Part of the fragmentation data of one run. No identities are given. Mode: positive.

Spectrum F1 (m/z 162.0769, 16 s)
85.009 | 28 / 102.069 | 51
103.016 | 104 / 104.021 | 5
119.960 | 5 / 162.078 | 1000

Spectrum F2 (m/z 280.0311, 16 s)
80.926 | 24 / 82.927 | 111
86.078 | 41 / 90.957 | 33
96.899 | 178 / 98.897 | 69
101.861 | 23 / 104.084 | 362
105.087 | 37 / 119.976 | 27
136.019 | 23 / 151.005 | 27
160.982 | 32 / 162.015 | 232
163.018 | 70 / 163.994 | 250
164.882 | 52 / 176.028 | 194
177.032 | 34 / 184.941 | 52
193.976 | 28 / 210.844 | 48
218.974 | 50 / 220.970 | 621
221.976 | 100 / 262.072 | 35
274.994 | 31 / 280.033 | 1000

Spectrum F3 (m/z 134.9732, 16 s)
133.989 | 122 / 134.040 | 9
134.077 | 14 / 134.974 | 1000

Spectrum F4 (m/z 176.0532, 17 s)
83.014 | 17 / 88.095 | 23
96.897 | 24 / 97.069 | 35
112.076 | 22 / 115.028 | 92
115.066 | 36 / 116.063 | 309
117.063 | 11 / 119.043 | 20
119.993 | 23 / 130.087 | 238
141.013 | 25 / 141.148 | 17
148.065 | 28 / 158.082 | 159
169.931 | 23 / 176.052 | 1000

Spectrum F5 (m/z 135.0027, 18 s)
80.058 | 65 / 86.077 | 57
86.099 | 81 / 88.038 | 74
88.073 | 66 / 91.054 | 66
116.081 | 66 / 119.015 | 68
119.047 | 79 / 133.104 | 57
135.003 | 1000

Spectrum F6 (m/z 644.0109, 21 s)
134.017 | 25 / 135.002 | 76
138.904 | 25 / 164.916 | 89
165.013 | 25 / 166.949 | 25
174.012 | 42 / 176.063 | 92
187.058 | 28 / 203.052 | 287
210.047 | 60 / 221.018 | 33
226.044 | 32 / 231.037 | 32
234.982 | 41 / 256.819 | 28
286.038 | 33 / 289.936 | 44
291.933 | 28 / 294.937 | 29
304.974 | 26 / 318.006 | 26
332.028 | 28 / 343.971 | 29
345.143 | 27 / 347.883 | 36
424.981 | 26 / 644.009 | 1000

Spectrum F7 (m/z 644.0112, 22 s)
135.003 | 118 / 154.082 | 27
162.050 | 47 / 164.919 | 52
174.012 | 28 / 176.067 | 60
191.083 | 37 / 203.054 | 192
206.999 | 28 / 210.050 | 37
215.015 | 24 / 220.013 | 28
226.042 | 79 / 227.055 | 32
231.981 | 36 / 234.981 | 31
246.984 | 32 / 280.095 | 38
320.987 | 31 / 326.914 | 42
338.123 | 26 / 349.883 | 36
352.055 | 25 / 420.841 | 24
441.827 | 24 / 442.917 | 28
467.842 | 25 / 644.012 | 1000

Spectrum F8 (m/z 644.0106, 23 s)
135.001 | 84 / 154.082 | 84
162.049 | 44 / 164.032 | 49
164.919 | 80 / 174.014 | 166
176.066 | 164 / 184.975 | 46
191.076 | 50 / 194.027 | 79
195.994 | 35 / 198.868 | 39
203.056 | 120 / 210.050 | 130
226.045 | 120 / 234.980 | 43
244.872 | 46 / 254.822 | 48
258.825 | 40 / 273.960 | 35
293.983 | 36 / 349.884 | 44
354.899 | 40 / 376.907 | 35
425.943 | 39 / 478.733 | 37
610.105 | 37 / 644.013 | 1000

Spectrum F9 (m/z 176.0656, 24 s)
82.025 | 20 / 84.960 | 24
100.114 | 29 / 112.088 | 25
114.106 | 21 / 116.069 | 151
130.101 | 99 / 133.933 | 34
146.997 | 31 / 151.936 | 18
157.014 | 26 / 157.110 | 69
158.089 | 67 / 159.078 | 109
164.036 | 14 / 167.006 | 23
176.066 | 1000

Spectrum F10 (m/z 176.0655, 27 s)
83.020 | 46 / 84.965 | 38
88.035 | 46 / 93.068 | 71
106.993 | 47 / 113.007 | 38
114.100 | 47 / 114.979 | 49
116.072 | 342 / 117.075 | 112
118.087 | 74 / 120.025 | 57
130.098 | 46 / 133.929 | 44
141.092 | 43 / 157.104 | 50
158.094 | 139 / 159.080 | 46
176.067 | 1000

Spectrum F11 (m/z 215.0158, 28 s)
79.055 | 138 / 86.099 | 126
88.951 | 96 / 98.901 | 65
98.917 | 146 / 99.081 | 192
122.054 | 146 / 132.097 | 249
151.039 | 165 / 154.082 | 188
155.071 | 134 / 176.073 | 69
182.032 | 130 / 187.090 | 157
191.001 | 146 / 193.005 | 157
215.019 | 1000

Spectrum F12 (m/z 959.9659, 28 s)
96.919 | 153 / 136.045 | 157
147.113 | 170 / 154.124 | 175
203.053 | 1000 / 227.927 | 175
228.047 | 157 / 248.915 | 245
250.058 | 175 / 326.921 | 227
330.749 | 166 / 335.881 | 249
383.931 | 197 / 426.931 | 214
450.960 | 162 / 456.711 | 170
510.936 | 157 / 553.808 | 170
604.721 | 175 / 642.991 | 227
645.962 | 162 / 652.945 | 157
699.846 | 188 / 725.917 | 162
736.414 | 157 / 783.734 | 166
957.979 | 157 / 959.956 | 341

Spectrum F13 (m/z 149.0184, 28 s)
80.948 | 312 / 84.045 | 1000
90.904 | 96 / 102.053 | 142
104.049 | 312 / 104.995 | 279
119.997 | 146 / 121.063 | 246
130.052 | 371 / 131.042 | 133
133.022 | 150 / 149.019 | 925

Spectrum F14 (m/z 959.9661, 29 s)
114.040 | 184 / 154.081 | 179
155.034 | 189 / 176.066 | 572
188.066 | 219 / 191.043 | 164
203.054 | 746 / 204.069 | 169
209.108 | 189 / 234.978 | 254
249.058 | 209 / 291.992 | 214
321.931 | 214 / 350.902 | 184
380.844 | 204 / 396.881 | 169
489.874 | 204 / 490.977 | 229
505.914 | 169 / 562.909 | 179
661.428 | 209 / 688.220 | 204
776.836 | 194 / 780.015 | 179
922.004 | 1000 / 955.705 | 189
957.983 | 219 / 959.968 | 552

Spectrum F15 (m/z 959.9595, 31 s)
159.022 | 119 / 184.981 | 170
195.104 | 153 / 203.053 | 1000
244.934 | 123 / 245.938 | 192
249.065 | 174 / 249.960 | 136
280.091 | 204 / 300.896 | 119
315.940 | 140 / 339.098 | 128
343.989 | 153 / 377.915 | 162
383.865 | 119 / 410.013 | 162
438.918 | 145 / 483.960 | 119
515.949 | 128 / 520.872 | 179
554.821 | 149 / 623.955 | 128
677.983 | 123 / 678.965 | 132
734.916 | 174 / 829.890 | 123
921.999 | 230 / 959.952 | 162

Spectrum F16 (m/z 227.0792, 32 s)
96.004 | 148 / 96.923 | 182
114.070 | 305 / 120.082 | 379
127.033 | 84 / 142.085 | 483
153.955 | 172 / 155.969 | 172
166.088 | 399 / 167.017 | 177
167.068 | 202 / 169.082 | 192
177.978 | 182 / 182.060 | 241
185.039 | 246 / 210.060 | 108
227.082 | 1000

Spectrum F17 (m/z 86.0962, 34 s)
85.030 | 71 / 85.399 | 24
86.059 | 102 / 86.096 | 1000

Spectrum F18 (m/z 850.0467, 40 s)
150.986 | 66 / 176.066 | 85
203.056 | 102 / 215.970 | 59
221.061 | 57 / 222.827 | 59
226.994 | 92 / 229.927 | 68
250.915 | 66 / 265.028 | 63
288.007 | 74 / 310.204 | 55
318.827 | 65 / 319.940 | 66
328.021 | 74 / 475.967 | 70
483.259 | 63 / 508.003 | 68
543.839 | 78 / 543.953 | 100
563.960 | 61 / 627.935 | 72
693.985 | 61 / 765.923 | 61
808.003 | 1000 / 809.014 | 118
844.496 | 59 / 850.048 | 196

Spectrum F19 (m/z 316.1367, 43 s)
97.063 | 49 / 99.044 | 84
135.004 | 108 / 136.040 | 99
139.144 | 84 / 143.031 | 206
145.111 | 52 / 149.060 | 90
151.021 | 119 / 153.125 | 99
154.048 | 84 / 196.090 | 61
197.100 | 81 / 203.053 | 125
218.051 | 78 / 226.100 | 58
249.044 | 108 / 257.252 | 157
257.986 | 44 / 269.229 | 108
273.040 | 55 / 275.267 | 81
298.927 | 93 / 310.961 | 78
316.138 | 1000

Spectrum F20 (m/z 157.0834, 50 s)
82.986 | 80 / 83.071 | 88
88.953 | 103 / 106.994 | 85
110.070 | 120 / 110.963 | 73
117.000 | 70 / 133.977 | 98
157.082 | 1000

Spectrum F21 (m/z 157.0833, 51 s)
97.066 | 94 / 110.074 | 145
112.076 | 99 / 128.952 | 99
130.079 | 142 / 139.001 | 129
139.070 | 81 / 139.112 | 118
157.084 | 1000

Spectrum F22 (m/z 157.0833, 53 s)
90.946 | 129 / 95.083 | 41
110.076 | 112 / 111.016 | 105
116.980 | 126 / 119.006 | 82
130.065 | 143 / 132.061 | 167
140.117 | 102 / 141.948 | 119
157.085 | 1000

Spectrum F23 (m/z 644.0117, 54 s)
203.064 | 132 / 264.056 | 71
268.257 | 84 / 270.955 | 149
274.903 | 135 / 295.972 | 74
303.160 | 155 / 325.054 | 84
341.080 | 68 / 351.918 | 64
374.138 | 64 / 374.920 | 64
391.087 | 95 / 402.060 | 78
433.093 | 118 / 435.850 | 51
459.034 | 81 / 478.938 | 95
490.075 | 91 / 522.027 | 216
536.080 | 108 / 536.734 | 68
547.977 | 84 / 564.067 | 105
614.879 | 91 / 644.007 | 1000

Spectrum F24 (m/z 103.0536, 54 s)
77.038 | 80 / 84.960 | 309
103.055 | 1000

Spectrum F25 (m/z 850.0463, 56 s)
186.075 | 79 / 203.051 | 90
210.049 | 129 / 280.092 | 99
309.972 | 70 / 339.943 | 125
356.082 | 88 / 361.953 | 70
374.931 | 61 / 391.926 | 59
411.830 | 66 / 411.937 | 70
430.105 | 72 / 436.132 | 101
454.996 | 61 / 498.989 | 86
543.953 | 64 / 586.016 | 64
618.089 | 112 / 654.172 | 61
676.000 | 77 / 676.975 | 64
691.518 | 107 / 730.017 | 59
766.957 | 64 / 807.999 | 1000
809.015 | 230 / 850.036 | 156

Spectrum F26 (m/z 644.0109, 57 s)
80.949 | 70 / 96.921 | 91
129.049 | 109 / 192.031 | 65
203.055 | 79 / 225.006 | 38
249.066 | 41 / 257.980 | 70
277.998 | 114 / 278.958 | 100
308.986 | 79 / 312.979 | 97
353.043 | 59 / 400.965 | 59
412.666 | 76 / 415.970 | 88
432.897 | 32 / 489.949 | 82
506.871 | 114 / 506.998 | 88
519.047 | 65 / 523.082 | 47
526.995 | 114 / 572.632 | 111
575.968 | 50 / 614.089 | 62
644.011 | 1000

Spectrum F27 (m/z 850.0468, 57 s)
175.009 | 69 / 193.996 | 72
195.098 | 72 / 203.054 | 90
204.926 | 92 / 205.098 | 97
247.926 | 74 / 248.918 | 79
290.986 | 76 / 299.930 | 113
318.983 | 92 / 319.948 | 79
370.907 | 67 / 492.981 | 118
541.005 | 83 / 543.954 | 88
587.800 | 83 / 593.217 | 90
603.860 | 81 / 642.812 | 72
664.376 | 90 / 670.011 | 88
675.969 | 109 / 695.996 | 169
700.330 | 90 / 808.007 | 1000
808.999 | 81 / 825.023 | 72

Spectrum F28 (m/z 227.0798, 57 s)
83.086 | 78 / 84.963 | 142
97.968 | 101 / 115.950 | 101
116.998 | 81 / 120.079 | 533
122.058 | 325 / 127.071 | 96
135.948 | 55 / 140.997 | 104
141.960 | 107 / 149.055 | 191
153.056 | 75 / 157.976 | 99
159.971 | 145 / 166.086 | 1000
167.076 | 186 / 177.008 | 72
181.023 | 90 / 181.121 | 78
198.976 | 136 / 205.053 | 93
209.133 | 67 / 210.050 | 206
210.952 | 133 / 223.052 | 72
223.076 | 110 / 227.079 | 322

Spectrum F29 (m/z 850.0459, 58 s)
115.035 | 122 / 181.062 | 109
188.069 | 155 / 203.062 | 106
203.967 | 132 / 247.937 | 162
327.990 | 102 / 335.981 | 109
369.988 | 112 / 375.947 | 135
414.014 | 145 / 420.159 | 119
471.950 | 116 / 494.112 | 112
502.936 | 102 / 555.937 | 106
559.808 | 142 / 563.945 | 106
568.939 | 106 / 583.974 | 135
609.334 | 99 / 687.124 | 129
693.754 | 119 / 761.724 | 129
807.996 | 1000 / 808.961 | 162
825.024 | 106 / 840.790 | 122

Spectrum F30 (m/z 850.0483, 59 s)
175.994 | 267 / 212.915 | 302
221.058 | 168 / 246.997 | 163
247.943 | 178 / 261.054 | 188
277.913 | 153 / 285.922 | 173
294.944 | 178 / 315.933 | 198
324.921 | 168 / 333.868 | 168
350.122 | 158 / 350.967 | 168
411.896 | 178 / 414.920 | 158
422.687 | 163 / 424.033 | 183
448.106 | 163 / 449.026 | 168
481.117 | 158 / 542.990 | 173
543.964 | 292 / 686.032 | 163
731.973 | 173 / 808.006 | 1000
809.017 | 272 / 850.055 | 203

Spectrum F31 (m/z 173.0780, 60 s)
84.959 | 1000 / 86.968 | 126
102.971 | 201 / 109.100 | 118
112.005 | 101 / 125.985 | 124
128.949 | 129 / 132.953 | 126
134.942 | 66 / 143.995 | 80
149.939 | 98 / 151.939 | 149
173.076 | 305

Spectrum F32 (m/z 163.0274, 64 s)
84.959 | 467 / 86.954 | 53
93.066 | 43 / 99.933 | 39
100.931 | 38 / 105.933 | 60
105.958 | 53 / 115.023 | 99
117.845 | 46 / 119.086 | 46
120.000 | 99 / 120.043 | 73
120.080 | 1000 / 122.056 | 82
135.007 | 38 / 140.007 | 63
146.065 | 65 / 149.055 | 62
163.031 | 111

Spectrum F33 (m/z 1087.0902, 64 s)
120.080 | 51 / 166.088 | 228
167.092 | 66 / 228.906 | 52
229.915 | 32 / 248.913 | 33
249.064 | 43 / 250.909 | 58
319.934 | 33 / 321.932 | 54
403.965 | 36 / 433.939 | 37
677.976 | 51 / 770.998 | 34
789.985 | 110 / 922.012 | 1000
923.011 | 221 / 924.015 | 75

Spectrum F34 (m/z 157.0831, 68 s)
98.984 | 143 / 113.094 | 81
128.954 | 239 / 129.054 | 158
133.115 | 54 / 138.094 | 120
139.003 | 147 / 140.030 | 127
157.085 | 1000

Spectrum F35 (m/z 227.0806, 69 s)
82.955 | 64 / 95.084 | 74
99.052 | 64 / 104.058 | 54
120.002 | 80 / 120.081 | 1000
122.055 | 62 / 124.965 | 62
125.987 | 68 / 130.955 | 64
134.981 | 46 / 148.037 | 60
154.033 | 72 / 163.936 | 56
164.983 | 42 / 166.086 | 1000
167.091 | 188 / 191.929 | 100
198.939 | 48

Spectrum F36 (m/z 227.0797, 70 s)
84.963 | 136 / 116.069 | 87
120.080 | 1000 / 121.083 | 108
125.984 | 92 / 131.044 | 78
141.959 | 78 / 149.056 | 80
153.963 | 74 / 161.046 | 80
163.932 | 78 / 166.086 | 867
167.055 | 64 / 167.087 | 103
172.995 | 71 / 184.011 | 90
186.961 | 74 / 187.007 | 74
210.117 | 57 / 227.083 | 71

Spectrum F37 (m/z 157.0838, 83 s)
96.094 | 237 / 97.010 | 149
102.966 | 79 / 129.975 | 92
132.083 | 351 / 138.991 | 53
139.014 | 162 / 157.083 | 1000

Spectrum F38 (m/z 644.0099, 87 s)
149.052 | 87 / 158.930 | 114
197.931 | 43 / 201.042 | 117
342.819 | 51 / 350.938 | 73
356.960 | 70 / 363.884 | 76
394.067 | 81 / 396.848 | 68
400.136 | 79 / 410.204 | 92
422.474 | 87 / 456.481 | 81
477.024 | 76 / 486.465 | 100
496.686 | 70 / 510.032 | 81
544.973 | 79 / 550.972 | 81
605.959 | 117 / 616.549 | 87
635.095 | 79 / 644.010 | 1000

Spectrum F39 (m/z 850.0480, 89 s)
175.037 | 107 / 194.000 | 99
212.919 | 179 / 228.913 | 149
240.098 | 79 / 249.062 | 92
259.970 | 87 / 261.970 | 84
269.934 | 84 / 289.909 | 84
297.943 | 79 / 315.033 | 82
407.024 | 82 / 411.944 | 89
541.404 | 139 / 558.081 | 87
559.062 | 77 / 559.770 | 79
598.727 | 94 / 632.682 | 114
644.018 | 79 / 675.997 | 151
693.981 | 134 / 715.981 | 84
807.942 | 134 / 807.995 | 1000
809.003 | 300 / 850.047 | 151

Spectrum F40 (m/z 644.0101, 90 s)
115.028 | 133 / 220.898 | 65
280.849 | 45 / 311.164 | 133
329.816 | 65 / 331.887 | 100
343.017 | 139 / 410.022 | 113
435.128 | 123 / 435.981 | 113
463.443 | 107 / 479.053 | 113
485.726 | 104 / 487.228 | 36
506.938 | 123 / 535.630 | 133
540.840 | 55 / 553.228 | 152
640.489 | 39 / 642.323 | 39
644.007 | 1000

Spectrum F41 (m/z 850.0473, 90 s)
165.942 | 101 / 175.037 | 125
195.095 | 98 / 210.045 | 83
234.972 | 178 / 252.894 | 95
256.918 | 119 / 337.938 | 136
365.029 | 83 / 431.954 | 86
451.961 | 86 / 481.995 | 98
511.045 | 110 / 518.033 | 113
544.963 | 92 / 561.914 | 86
579.382 | 119 / 609.112 | 86
635.971 | 86 / 652.460 | 110
675.967 | 184 / 686.701 | 92
699.979 | 95 / 753.172 | 136
807.935 | 140 / 807.999 | 1000
809.003 | 163 / 850.052 | 231

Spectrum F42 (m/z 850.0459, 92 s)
171.099 | 104 / 177.981 | 107
228.902 | 87 / 235.009 | 96
254.950 | 110 / 254.971 | 107
274.884 | 93 / 299.923 | 87
304.926 | 96 / 320.918 | 81
353.950 | 87 / 381.019 | 96
392.872 | 116 / 448.831 | 96
465.383 | 128 / 480.910 | 110
516.877 | 99 / 563.883 | 90
584.933 | 90 / 635.232 | 99
642.021 | 102 / 707.928 | 122
714.679 | 152 / 762.047 | 90
807.997 | 1000 / 808.977 | 161
809.021 | 81 / 850.047 | 84

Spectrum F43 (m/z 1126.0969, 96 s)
118.065 | 45 / 146.060 | 171
159.089 | 46 / 186.775 | 45
188.072 | 614 / 189.070 | 72
203.053 | 106 / 205.069 | 90
205.097 | 1000 / 206.100 | 96
207.108 | 43 / 210.076 | 45
221.048 | 48 / 563.884 | 45
589.067 | 49 / 604.955 | 61
663.591 | 48 / 694.742 | 45
754.800 | 45 / 789.994 | 118
798.004 | 60 / 803.095 | 61
808.925 | 54 / 858.409 | 57
880.857 | 46 / 922.012 | 559
923.051 | 88 / 943.999 | 240

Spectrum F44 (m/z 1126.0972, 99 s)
118.063 | 179 / 144.082 | 69
146.061 | 304 / 171.063 | 31
188.071 | 489 / 189.071 | 96
201.112 | 35 / 203.054 | 52
205.097 | 1000 / 206.102 | 157
219.015 | 33 / 565.728 | 34
598.961 | 34 / 617.992 | 44
670.329 | 35 / 680.390 | 47
711.792 | 32 / 711.935 | 43
807.996 | 34 / 808.107 | 37
879.304 | 43 / 879.737 | 50
894.715 | 32 / 922.019 | 298
923.017 | 81 / 943.986 | 68
945.031 | 50

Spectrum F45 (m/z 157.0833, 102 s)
85.929 | 97 / 95.084 | 75
97.063 | 53 / 105.935 | 94
130.065 | 75 / 132.084 | 97
142.969 | 142 / 146.029 | 122
157.087 | 1000

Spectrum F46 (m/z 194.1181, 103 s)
80.947 | 47 / 94.041 | 77
120.049 | 109 / 121.026 | 116
129.021 | 91 / 135.045 | 486
136.052 | 136 / 149.073 | 81
153.953 | 72 / 155.069 | 81
157.018 | 72 / 182.123 | 101
194.115 | 1000

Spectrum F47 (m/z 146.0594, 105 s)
81.071 | 65 / 84.083 | 64
84.959 | 278 / 85.064 | 42
86.058 | 32 / 90.953 | 62
91.053 | 58 / 98.987 | 64
100.113 | 473 / 102.969 | 53
113.058 | 64 / 117.058 | 94
118.064 | 782 / 119.066 | 67
119.880 | 35 / 120.046 | 58
128.078 | 46 / 146.061 | 1000

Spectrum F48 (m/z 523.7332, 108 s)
82.027 | 102 / 83.060 | 102
84.044 | 210 / 110.072 | 140
115.052 | 94 / 129.065 | 151
144.080 | 119 / 180.074 | 108
200.079 | 108 / 205.099 | 189
216.102 | 129 / 217.083 | 1000
225.099 | 143 / 227.087 | 113
227.115 | 111 / 244.932 | 100
245.073 | 587 / 270.109 | 92
285.274 | 121 / 325.016 | 108
380.803 | 102 / 403.971 | 111
414.983 | 100 / 442.061 | 116
458.456 | 94 / 485.157 | 108
498.502 | 97 / 507.984 | 94

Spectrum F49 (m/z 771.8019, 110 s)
84.045 | 119 / 130.073 | 141
148.085 | 83 / 157.059 | 77
167.090 | 64 / 197.105 | 76
199.061 | 68 / 205.097 | 161
217.081 | 572 / 218.082 | 80
227.079 | 124 / 227.111 | 61
239.119 | 64 / 245.076 | 209
249.064 | 71 / 249.099 | 62
252.093 | 68 / 253.099 | 81
327.134 | 113 / 355.166 | 65
381.149 | 70 / 405.162 | 86
464.113 | 83 / 488.715 | 64
523.488 | 96 / 529.019 | 65
755.989 | 92 / 771.802 | 1000

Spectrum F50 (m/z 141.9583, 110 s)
75.024 | 149 / 87.066 | 468
96.084 | 351 / 97.970 | 830
99.081 | 340 / 100.931 | 340
106.941 | 372 / 107.952 | 351
114.078 | 404 / 114.965 | 532
115.053 | 1000 / 115.946 | 447
118.043 | 319 / 118.065 | 457
123.115 | 277 / 124.030 | 351
127.040 | 521 / 128.047 | 340
135.956 | 468 / 136.993 | 351
139.020 | 404 / 139.088 | 149
141.960 | 830

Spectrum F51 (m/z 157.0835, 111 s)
79.098 | 20 / 84.042 | 12
85.057 | 36 / 97.061 | 30
98.061 | 40 / 112.030 | 46
112.110 | 38 / 115.970 | 24
117.058 | 114 / 133.974 | 36
139.082 | 49 / 139.964 | 41
140.106 | 32 / 141.087 | 29
142.065 | 136 / 157.083 | 1000

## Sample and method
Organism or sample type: Homo sapiens
Mass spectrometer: maXis 4G
Preparation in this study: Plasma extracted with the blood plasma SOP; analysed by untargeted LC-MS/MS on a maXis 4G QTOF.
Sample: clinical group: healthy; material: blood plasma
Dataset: Nobel twin study blood plasma
